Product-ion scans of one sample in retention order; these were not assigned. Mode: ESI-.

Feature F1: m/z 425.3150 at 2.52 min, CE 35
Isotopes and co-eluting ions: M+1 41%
• [425.314:100]
• [296.257:55]
• [381.324:46]
• [363.362:39]
• [407.350:32]
• [116.050:29]
• [301.975:22]
• [67.037:20]
• [408.920:19]
• [67.065:19]
• [346.796:18]

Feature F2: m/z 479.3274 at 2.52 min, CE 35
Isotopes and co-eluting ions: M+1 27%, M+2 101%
• [479.327:100]
• [78.958:6]
• [456.796:4]
• [283.123:4]
• [445.666:4]
• [81.036:4]
• [77.058:3]

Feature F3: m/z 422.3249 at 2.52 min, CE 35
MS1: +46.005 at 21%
• [244.009:100]
• [376.106:45]
• [225.998:35]
• [129.929:20]
• [138.951:19]
• [162.892:19]
• [100.933:18]

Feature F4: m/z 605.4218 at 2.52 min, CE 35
• [531.406:100]
• [100.933:93]
• [327.215:84]
• [171.102:81]
• [451.694:72]
• [158.975:67]
• [517.722:58]
• [462.550:56]
• [204.138:55]
• [218.139:54]
• [122.980:52]

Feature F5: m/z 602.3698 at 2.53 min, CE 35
• [157.067:100]
• [400.108:98]
• [232.036:89]
• [128.917:88]
• [161.164:88]
• [296.243:88]
• [377.200:84]

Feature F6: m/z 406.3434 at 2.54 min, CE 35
• [80.964:100]
• [332.269:65]
• [277.783:28]
• [246.055:27]
• [282.286:26]
• [321.039:26]
• [154.811:26]
• [234.946:25]
• [166.078:25]
• [246.081:25]
• [201.875:24]
• [317.016:24]

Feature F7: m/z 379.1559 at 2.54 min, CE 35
• [174.955:100]
• [146.960:40]
• [379.157:17]
• [242.942:15]
• [116.928:9]
• [333.260:5]
• [309.286:4]
• [290.250:4]
• [128.942:4]
• [65.032:4]
• [96.131:3]

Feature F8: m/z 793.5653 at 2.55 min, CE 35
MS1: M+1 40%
• [747.561:100]
• [522.426:21]
• [504.414:20]
• [411.259:6]
• [560.880:6]
• [373.796:5]
• [151.087:5]
• [421.342:5]
• [168.112:5]
• [523.379:5]
• [455.939:5]
• [434.179:5]
• [264.927:4]
• [140.085:4]

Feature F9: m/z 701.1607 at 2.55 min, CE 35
• [223.028:100]
• [91.022:65]
• [253.217:63]
• [266.058:51]
• [174.208:48]
• [220.828:48]
• [239.061:47]
• [309.333:44]
• [215.081:44]
• [482.114:44]
• [232.789:42]

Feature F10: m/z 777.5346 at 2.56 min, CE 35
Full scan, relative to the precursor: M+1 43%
• [731.529:100]
• [492.379:21]
• [151.086:14]
• [522.391:9]
• [520.411:7]
• [661.040:6]
• [742.793:5]
• [365.825:5]
• [671.727:5]
• [193.871:5]
• [248.272:5]
• [517.173:5]
• [251.806:4]
• [173.101:4]

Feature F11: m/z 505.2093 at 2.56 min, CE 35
• [441.193:100]
• [164.926:12]
• [132.928:8]
• [77.036:7]
• [310.280:7]
• [78.900:6]
• [239.935:6]

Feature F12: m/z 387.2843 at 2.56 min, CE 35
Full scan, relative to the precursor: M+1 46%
• [144.941:100]
• [112.985:91]
• [112.021:90]
• [346.983:88]
• [180.126:84]
• [145.137:82]
• [98.910:79]

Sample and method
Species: Homo sapiens
Acquired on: Obitrap ID-X Tribrid
Sample: decomposition stage: Skeletonised; clinical group: deceased body donor; time: 834 days post-mortem; method: HILIC, negative ESI, metabolomics; material: tibial bone
Dataset: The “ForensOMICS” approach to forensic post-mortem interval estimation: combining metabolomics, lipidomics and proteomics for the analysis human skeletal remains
